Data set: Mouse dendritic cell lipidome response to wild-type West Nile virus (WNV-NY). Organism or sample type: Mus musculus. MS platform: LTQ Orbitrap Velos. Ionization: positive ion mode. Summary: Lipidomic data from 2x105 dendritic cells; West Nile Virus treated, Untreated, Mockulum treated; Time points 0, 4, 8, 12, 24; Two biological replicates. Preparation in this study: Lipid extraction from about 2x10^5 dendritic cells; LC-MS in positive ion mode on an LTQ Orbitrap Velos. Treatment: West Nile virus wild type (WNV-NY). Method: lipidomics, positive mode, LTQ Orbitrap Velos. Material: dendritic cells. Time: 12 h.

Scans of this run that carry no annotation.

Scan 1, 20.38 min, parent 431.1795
<pre>
215.1229/2
241.1862/2
243.0757/1
271.2351/7
279.1329/4
319.0837/4
335.1822/18
353.3106/1
375.1933/100
376.0968/2
</pre>

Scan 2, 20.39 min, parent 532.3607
<pre>
375.1912/2
376.1960/1
431.2902/25
432.2990/19
487.3384/100
488.3203/87
489.0315/3
</pre>

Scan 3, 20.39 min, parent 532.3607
<pre>
375.2217/2
431.2703/28
432.2484/20
487.3568/100
488.3143/94
488.9500/3
</pre>

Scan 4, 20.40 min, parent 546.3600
<pre>
184.0154/2
295.2393/1
335.1879/1
403.2843/2
431.2910/3
487.2313/19
528.6404/15
529.4005/100
530.2758/2
537.9157/2
</pre>

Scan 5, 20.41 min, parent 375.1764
<pre>
223.0547/2
263.0501/42
319.1133/100
375.1766/69
</pre>

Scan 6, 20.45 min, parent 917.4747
<pre>
431.2534/100
437.2647/8
487.3727/16
531.4751/17
711.4413/8
829.5677/8
861.4241/10
881.5470/16
899.1437/59
900.2135/33
</pre>

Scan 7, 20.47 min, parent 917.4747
<pre>
319.0354/7
431.2142/100
487.2937/13
531.3952/4
665.4410/20
831.2271/9
853.4655/5
861.3546/18
899.3744/14
900.1541/7
</pre>

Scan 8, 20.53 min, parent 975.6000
<pre>
320.2669/11
375.1917/55
376.2897/53
377.2224/25
431.1866/41
432.3283/53
433.2590/19
487.3252/56
488.3714/100
489.3939/63
</pre>

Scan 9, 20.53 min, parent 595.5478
<pre>
108.0455/25
163.0173/68
223.0544/30
225.0183/49
279.1183/28
376.9991/19
407.0094/28
539.1057/19
565.1578/100
566.1631/21
</pre>

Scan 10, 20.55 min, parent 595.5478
<pre>
280.2831/23
298.2702/40
335.2162/14
389.0327/100
539.1148/70
540.1968/12
565.1221/56
566.3298/12
577.5479/11
578.4857/15
</pre>

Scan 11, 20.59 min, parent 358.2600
<pre>
113.9584/25
116.0535/34
153.9238/24
200.9477/25
245.1486/22
316.2544/25
320.2592/64
328.7794/24
350.7045/23
358.2586/100
</pre>

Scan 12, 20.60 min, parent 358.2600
<pre>
191.0941/23
248.2737/9
298.2773/14
302.0575/9
309.1305/100
313.2506/12
330.3008/11
340.1878/55
341.2403/56
342.1604/11
</pre>

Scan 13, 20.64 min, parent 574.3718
<pre>
142.0878/28
377.1976/21
431.3058/8
433.1231/100
487.2459/85
516.3586/5
518.2106/12
529.4960/6
556.4220/8
557.3101/21
</pre>

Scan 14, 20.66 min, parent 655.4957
<pre>
175.0173/10
181.0279/36
227.0492/12
257.0603/8
283.1123/21
313.1231/68
369.1866/62
487.1331/21
543.1969/100
599.2599/44
</pre>

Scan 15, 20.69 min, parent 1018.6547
<pre>
531.3407/71
532.2896/100
532.9786/7
812.3108/5
824.4934/21
825.6019/6
956.2100/5
962.4957/14
963.4033/8
1002.0066/5
</pre>

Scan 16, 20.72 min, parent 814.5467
<pre>
328.2554/50
414.7685/33
431.2260/38
629.7714/100
635.1369/43
656.4103/34
754.9172/52
759.7655/36
796.3795/83
797.3496/81
</pre>

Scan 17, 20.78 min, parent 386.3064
<pre>
107.0504/10
151.1131/9
169.1588/9
209.8677/8
216.9298/7
291.8234/7
311.0863/43
315.3451/8
383.3575/8
386.3010/100
</pre>

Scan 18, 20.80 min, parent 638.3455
<pre>
259.2025/1
525.4566/2
526.3148/4
581.3738/10
582.2836/100
583.2490/4
596.4941/1
603.3631/2
620.3036/3
621.3928/29
</pre>

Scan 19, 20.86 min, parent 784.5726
<pre>
263.3080/8
280.3262/7
281.3309/3
298.2466/100
487.3823/12
728.6370/10
735.3777/4
765.9659/14
766.6073/54
767.5569/10
</pre>

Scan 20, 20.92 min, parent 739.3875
<pre>
311.2530/12
487.3578/100
488.3719/56
512.4521/14
657.5021/20
679.2789/15
683.1858/18
717.2695/12
721.8254/43
722.4987/30
</pre>

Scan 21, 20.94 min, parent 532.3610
<pre>
319.1124/3
375.1760/94
431.2391/100
487.3022/43
532.3611/8
</pre>

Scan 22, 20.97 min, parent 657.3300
<pre>
313.1229/15
314.1267/14
369.1864/24
370.1899/30
371.1924/16
544.2002/64
545.2020/67
600.2627/61
601.2654/100
657.3282/44
</pre>

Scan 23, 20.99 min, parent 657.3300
<pre>
369.2317/1
370.2481/2
543.2479/3
544.2621/9
545.2627/5
599.3981/14
600.3799/100
601.3074/62
625.3475/1
</pre>

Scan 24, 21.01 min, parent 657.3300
<pre>
369.2946/2
370.2355/2
543.2644/2
544.2638/9
545.2653/5
599.4741/17
600.3702/100
601.2668/62
601.9480/3
625.2877/1
</pre>

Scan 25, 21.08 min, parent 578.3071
<pre>
488.9883/24
515.4877/25
523.7462/18
533.2700/35
542.7346/54
543.4964/17
546.2198/21
560.4122/62
561.2903/100
569.8328/45
</pre>

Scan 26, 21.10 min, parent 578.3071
<pre>
476.9616/30
489.3716/26
522.4819/21
523.3890/16
533.5119/36
543.1569/40
546.4308/32
560.2379/84
561.4218/100
569.5715/66
</pre>

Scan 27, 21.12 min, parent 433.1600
<pre>
215.0714/7
223.0912/7
244.9176/8
279.0612/23
320.9704/28
335.1801/6
376.2373/16
377.1468/100
415.3434/8
433.1583/24
</pre>

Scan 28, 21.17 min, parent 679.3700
<pre>
133.0872/100
177.1142/21
247.2073/20
248.2132/17
291.2364/41
292.2385/43
462.7863/16
487.1947/14
522.6713/14
524.8489/14
</pre>

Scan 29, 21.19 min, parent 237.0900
<pre>
116.9693/96
134.9800/15
152.9908/4
159.0168/1
177.0274/1
195.0382/100
</pre>

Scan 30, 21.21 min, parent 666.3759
<pre>
215.1454/7
223.0544/17
271.2087/13
279.1174/23
335.1807/10
433.1587/26
453.1277/23
509.1904/52
565.2542/8
621.3168/100
</pre>

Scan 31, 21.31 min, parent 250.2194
<pre>
110.0531/29
162.1781/28
193.2342/41
194.1796/54
204.0486/100
205.1689/48
207.9318/21
215.1220/22
222.2166/39
233.2900/51
</pre>

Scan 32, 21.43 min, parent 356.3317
<pre>
246.2603/42
264.2152/66
268.0304/29
282.2346/100
296.3042/26
311.3340/30
320.2727/54
338.2827/92
339.2523/78
340.1935/44
</pre>

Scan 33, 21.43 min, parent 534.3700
<pre>
105.0290/6
278.8298/6
320.1137/10
375.1765/15
376.1797/83
377.1815/100
378.2371/6
413.3412/8
432.2433/18
433.2443/42
</pre>

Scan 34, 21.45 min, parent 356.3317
<pre>
246.2318/33
264.2497/67
267.9968/24
281.2692/19
282.3385/100
320.2500/60
326.0446/22
338.3069/47
339.2755/56
340.3081/14
</pre>

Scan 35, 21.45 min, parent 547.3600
<pre>
121.0660/34
133.0873/100
134.0904/24
165.0924/36
177.1143/28
209.1191/19
247.2075/19
248.2121/32
291.2346/37
292.2383/54
</pre>

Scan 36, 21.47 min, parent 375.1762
<pre>
263.0499/41
319.1130/100
375.1763/68
</pre>

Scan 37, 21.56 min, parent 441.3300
<pre>
121.0660/82
133.0873/100
147.0818/14
165.0927/84
177.1139/17
209.1193/34
233.1561/14
247.2083/39
291.2350/50
315.1834/71
</pre>

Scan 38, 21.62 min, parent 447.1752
<pre>
176.9453/5
215.0604/11
222.9606/14
258.9706/19
271.1616/13
279.0555/26
335.0878/79
391.0556/100
429.3289/7
447.1724/81
</pre>

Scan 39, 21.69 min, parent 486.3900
<pre>
121.0657/58
133.0872/100
165.0931/61
216.1716/25
230.8259/25
291.2329/36
315.1827/59
336.7642/28
377.1873/24
431.0944/28
</pre>

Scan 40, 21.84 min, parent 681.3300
<pre>
195.0591/100
233.1897/13
437.5237/11
438.9735/9
623.3406/12
637.3844/8
655.1580/8
661.4102/15
663.4249/23
673.0361/22
</pre>

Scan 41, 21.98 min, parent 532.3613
<pre>
319.1129/3
375.1762/96
431.2393/100
487.3022/45
532.3613/8
</pre>

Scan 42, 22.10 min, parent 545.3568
<pre>
221.2568/37
318.3940/40
447.4172/22
468.3321/20
485.1030/22
487.2898/23
513.3019/34
527.3351/100
528.4218/44
533.2150/33
</pre>

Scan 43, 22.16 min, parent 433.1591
<pre>
98.9852/14
147.1183/48
161.1342/5
215.1449/6
223.0542/9
244.9998/60
279.1171/5
321.0316/17
377.0952/23
433.1583/100
</pre>

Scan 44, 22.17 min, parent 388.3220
<pre>
119.0876/10
133.0880/14
222.2502/10
259.1352/48
269.2492/17
279.2780/8
315.1985/43
332.1367/22
371.2943/9
388.3221/100
</pre>

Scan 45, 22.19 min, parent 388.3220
<pre>
269.3120/12
311.2776/20
315.1827/23
325.2662/34
332.2005/18
333.2299/15
343.3201/53
357.3060/16
370.3007/53
371.2131/100
</pre>

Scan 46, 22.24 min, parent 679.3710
<pre>
372.2625/8
397.1832/8
488.4505/6
619.5858/6
621.4418/19
623.2579/16
635.6837/7
661.4608/11
662.5235/100
669.9351/10
</pre>

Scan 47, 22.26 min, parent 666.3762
<pre>
215.1451/3
223.0537/3
271.2082/7
279.1169/9
335.1800/11
433.1577/5
453.1264/6
509.1897/39
565.2527/16
621.3160/100
</pre>

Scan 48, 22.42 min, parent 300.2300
<pre>
213.2384/6
227.1813/30
228.2303/29
246.2126/6
264.2845/24
265.1868/8
268.2695/9
281.3214/97
282.2898/100
283.2729/14
</pre>

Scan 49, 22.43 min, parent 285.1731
<pre>
121.0149/8
137.0100/34
153.0051/100
155.0208/15
171.0159/70
203.0941/15
219.0892/79
221.1049/43
237.0999/76
285.1731/23
</pre>

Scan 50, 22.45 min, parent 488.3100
<pre>
105.0345/10
123.0260/5
227.0490/4
264.0550/4
314.1266/4
319.1122/23
320.1162/38
375.1765/36
376.1794/100
432.2465/5
</pre>

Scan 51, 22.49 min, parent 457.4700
<pre>
170.0044/53
228.2336/100
311.7690/58
421.9227/66
</pre>

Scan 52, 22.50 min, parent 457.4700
<pre>
228.2364/52
229.2070/100
230.2427/54
317.9112/1
326.9915/1
399.2577/2
413.3746/1
421.4966/3
439.3768/13
440.3887/3
</pre>

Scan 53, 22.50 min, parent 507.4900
<pre>
126.9080/5
136.0286/6
166.0910/16
223.0549/9
279.7040/29
280.2055/13
369.2983/8
377.0981/9
449.3096/100
453.4725/16
</pre>

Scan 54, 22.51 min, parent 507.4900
<pre>
228.2141/5
280.2519/38
394.4592/9
433.5248/4
449.3276/100
453.4562/13
462.3695/4
475.2502/7
489.4102/8
490.3500/31
</pre>

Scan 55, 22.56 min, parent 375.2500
<pre>
263.0498/24
319.1129/70
375.2554/100
</pre>

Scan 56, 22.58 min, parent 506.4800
<pre>
166.0900/47
223.0540/100
279.7034/36
376.1814/57
377.0958/97
377.1816/82
405.1263/53
433.2461/76
461.1898/90
489.3083/40
</pre>

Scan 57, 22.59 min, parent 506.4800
<pre>
278.2983/8
279.2439/13
393.2479/23
449.3841/2
451.1769/3
461.1517/39
462.2702/5
475.0978/14
488.3893/10
489.2909/100
</pre>

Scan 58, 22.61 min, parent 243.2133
<pre>
121.0655/22
145.0539/35
147.1042/39
159.0854/50
161.0637/50
173.0835/100
175.1096/22
187.0892/88
201.1095/47
215.1643/40
</pre>

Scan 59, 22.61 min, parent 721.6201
<pre>
267.1659/12
285.1766/30
303.1874/4
494.3932/100
</pre>

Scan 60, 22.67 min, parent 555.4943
<pre>
243.2904/13
261.2986/26
278.2588/86
327.2865/21
328.2355/100
499.2993/85
514.4875/76
519.4807/18
537.3844/51
538.6558/60
</pre>

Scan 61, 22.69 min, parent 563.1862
<pre>
211.0024/98
215.1453/46
223.0543/84
271.2086/62
279.1173/86
297.1282/29
377.0954/34
475.0963/27
507.1235/52
563.1862/100
</pre>

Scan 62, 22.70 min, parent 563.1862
<pre>
215.0585/4
241.1364/7
271.1855/12
279.0397/6
297.0811/3
334.1654/4
335.1475/21
353.2556/10
451.0317/4
507.1183/100
</pre>

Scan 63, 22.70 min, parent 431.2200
<pre>
95.0269/14
140.9881/5
161.0745/12
225.0467/35
225.0699/16
281.1335/3
319.1130/3
337.1964/6
375.1770/4
431.2162/100
</pre>

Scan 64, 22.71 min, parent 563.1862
<pre>
215.0950/4
241.0946/7
271.1390/12
279.0733/6
297.0789/3
334.1978/3
335.1515/23
353.1527/11
507.0759/100
507.8152/4
</pre>

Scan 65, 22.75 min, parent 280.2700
<pre>
95.0864/12
109.1022/16
114.0928/5
121.1020/6
123.1180/7
128.1086/7
135.1183/7
245.2307/28
263.2276/33
280.2672/100
</pre>

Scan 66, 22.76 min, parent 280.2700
<pre>
156.1249/3
165.1071/3
170.2122/2
179.1302/2
184.1497/3
224.1228/3
244.1962/6
245.1920/41
262.2491/17
263.2057/100
</pre>

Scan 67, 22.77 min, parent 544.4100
<pre>
267.1663/2
285.1771/5
303.1862/1
313.1233/1
314.1267/2
316.1985/60
317.1349/5
334.2090/16
488.1294/1
544.4102/100
</pre>

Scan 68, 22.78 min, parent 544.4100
<pre>
267.1880/1
313.2018/1
316.1656/100
317.1329/12
487.1689/1
488.1403/5
526.4609/1
</pre>

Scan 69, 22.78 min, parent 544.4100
<pre>
267.1595/1
314.1004/1
316.1893/100
317.1602/14
487.2575/1
488.1829/4
526.3744/1
</pre>

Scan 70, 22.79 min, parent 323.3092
<pre>
95.0867/8
97.1023/5
109.1030/9
123.1177/5
128.9620/4
171.1502/6
282.1416/58
287.2243/8
300.1520/100
318.1623/17
</pre>

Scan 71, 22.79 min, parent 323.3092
<pre>
261.1976/4
263.1710/3
267.1920/3
269.1830/14
277.3252/2
278.2276/13
282.1035/100
287.2806/6
305.2156/31
306.1964/5
</pre>

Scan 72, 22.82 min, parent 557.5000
<pre>
280.2918/7
329.0937/16
330.1254/16
371.3320/25
372.2569/22
415.3526/14
416.3144/100
539.4662/19
540.4390/38
548.6761/8
</pre>

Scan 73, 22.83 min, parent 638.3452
<pre>
337.0261/4
338.0297/2
393.0904/10
394.0937/8
469.1212/2
470.1276/3
525.1850/11
526.1886/31
581.2472/15
582.2520/100
</pre>

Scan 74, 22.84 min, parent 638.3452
<pre>
525.2706/1
526.2310/4
581.2514/14
582.2778/100
583.2377/6
620.5312/3
621.3575/16
</pre>

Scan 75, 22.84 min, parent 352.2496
<pre>
192.1012/23
194.1173/34
210.1120/53
211.1152/32
212.1170/34
316.1977/38
317.2882/13
334.2375/64
335.2982/34
352.2492/100
</pre>

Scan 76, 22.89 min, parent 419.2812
<pre>
418.2829/1
418.3940/42
419.0867/1
419.1393/1
419.2817/100
419.3975/12
419.4749/1
419.4999/1
</pre>

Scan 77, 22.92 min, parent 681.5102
<pre>
224.0845/19
235.2016/13
278.3166/37
382.1707/12
438.7809/13
450.5253/14
547.6094/19
596.0171/25
650.3954/13
663.5809/100
</pre>

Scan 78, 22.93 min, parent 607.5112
<pre>
335.1599/39
336.1883/23
379.3096/19
495.2487/21
550.4280/32
551.2719/100
563.2007/60
571.3473/23
589.4091/36
590.4548/28
</pre>

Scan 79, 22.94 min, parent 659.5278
<pre>
172.1643/42
346.1662/24
375.1929/44
488.2939/18
517.4569/19
603.4124/28
641.4407/45
642.5663/100
650.2922/27
650.9651/20
</pre>

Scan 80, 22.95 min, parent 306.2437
<pre>
152.1068/12
164.1273/27
184.1559/14
194.1272/43
264.2549/24
271.1420/12
274.0417/15
288.1990/84
289.1446/100
297.2687/28
</pre>

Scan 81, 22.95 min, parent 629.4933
<pre>
116.1296/5
147.1680/5
280.1199/6
297.1849/5
334.2384/7
337.9933/5
378.4302/5
494.5288/6
612.2916/7
629.4940/100
</pre>

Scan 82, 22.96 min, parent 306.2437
<pre>
151.0946/8
164.1563/9
194.1648/22
236.2915/7
242.2771/10
246.2343/11
250.2784/7
260.2481/11
288.2767/75
289.2263/100
</pre>

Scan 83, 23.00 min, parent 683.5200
<pre>
429.1539/61
496.6764/27
545.4682/61
625.4153/30
627.3386/66
638.5453/60
641.5336/27
647.6325/31
665.4346/100
666.3111/49
</pre>

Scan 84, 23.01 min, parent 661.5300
<pre>
127.8652/88
372.7105/97
558.6200/100
</pre>

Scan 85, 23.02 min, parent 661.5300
<pre>
348.2833/26
364.3013/36
489.4486/100
505.3866/26
561.4304/85
605.3966/38
626.5674/27
630.3605/41
643.6702/51
644.5969/57
</pre>

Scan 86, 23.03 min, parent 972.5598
<pre>
352.2692/100
464.4871/14
643.4440/71
787.2560/18
791.2098/21
925.3575/22
928.9583/19
929.7361/14
940.8025/20
954.5557/47
</pre>

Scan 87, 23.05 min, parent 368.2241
<pre>
96.9554/9
166.0168/7
181.0409/100
209.0255/34
210.0242/56
226.0315/11
254.1044/8
322.2658/5
350.3134/7
366.1842/14
</pre>

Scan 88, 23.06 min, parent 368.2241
<pre>
96.9580/11
166.0453/7
181.0301/100
209.0170/36
210.0395/53
226.0872/12
254.0533/8
322.2114/8
350.2729/8
366.1793/18
</pre>

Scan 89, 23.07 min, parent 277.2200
<pre>
109.1061/6
133.0490/6
155.1085/8
165.1042/100
179.1647/9
207.0656/14
221.1834/6
241.1974/6
259.1741/31
260.1365/14
</pre>

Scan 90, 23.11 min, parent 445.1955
<pre>
159.0533/4
215.1276/15
241.1967/25
271.1794/35
279.1136/12
333.0442/18
335.2021/70
353.2032/7
389.1178/100
429.1330/5
</pre>

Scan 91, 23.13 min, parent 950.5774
<pre>
231.1711/24
233.1306/64
271.1804/45
291.2152/78
305.1542/32
347.2854/63
349.1470/24
463.4051/35
465.2971/34
886.7540/100
</pre>

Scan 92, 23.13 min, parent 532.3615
<pre>
319.1124/17
375.1759/100
431.2390/24
487.3020/3
</pre>

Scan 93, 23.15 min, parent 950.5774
<pre>
231.1389/35
233.1882/50
289.2553/27
291.2943/24
347.3544/61
349.2875/23
405.3937/33
407.2413/25
885.2565/23
886.8239/100
</pre>

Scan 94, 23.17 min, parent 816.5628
<pre>
487.3752/32
674.2804/21
687.2927/20
696.2372/21
781.7654/30
798.3152/100
799.2993/33
805.2709/29
805.8864/24
806.9235/20
</pre>

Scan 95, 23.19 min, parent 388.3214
<pre>
134.9998/12
215.0649/10
223.0949/29
279.2087/32
333.0753/100
343.2932/19
344.2779/12
370.3435/26
371.4436/41
372.2020/8
</pre>

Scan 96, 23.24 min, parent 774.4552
<pre>
390.2744/51
546.0037/25
621.2855/74
715.4666/30
718.1135/37
738.4376/45
742.3191/100
756.5282/71
757.6117/68
758.4478/66
</pre>

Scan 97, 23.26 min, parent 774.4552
<pre>
390.2343/55
445.2214/62
621.5658/38
716.4509/26
719.3794/30
742.2827/100
743.3793/43
753.4900/24
756.4391/50
757.5656/95
</pre>

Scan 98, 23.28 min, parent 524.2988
<pre>
195.0809/68
319.3881/25
336.4076/85
354.3738/8
464.2529/8
469.1544/100
479.4256/10
488.3060/10
506.3647/44
507.4584/47
</pre>

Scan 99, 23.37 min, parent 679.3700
<pre>
184.0827/17
382.2401/25
451.1843/17
607.3870/20
623.4810/86
643.5643/18
661.5220/60
662.4926/100
663.9580/29
671.0352/26
</pre>

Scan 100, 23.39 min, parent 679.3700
<pre>
206.9433/12
224.0753/11
384.3083/13
419.3625/14
621.4341/25
623.3564/50
647.2565/19
661.2089/33
662.4749/100
670.7628/30
</pre>
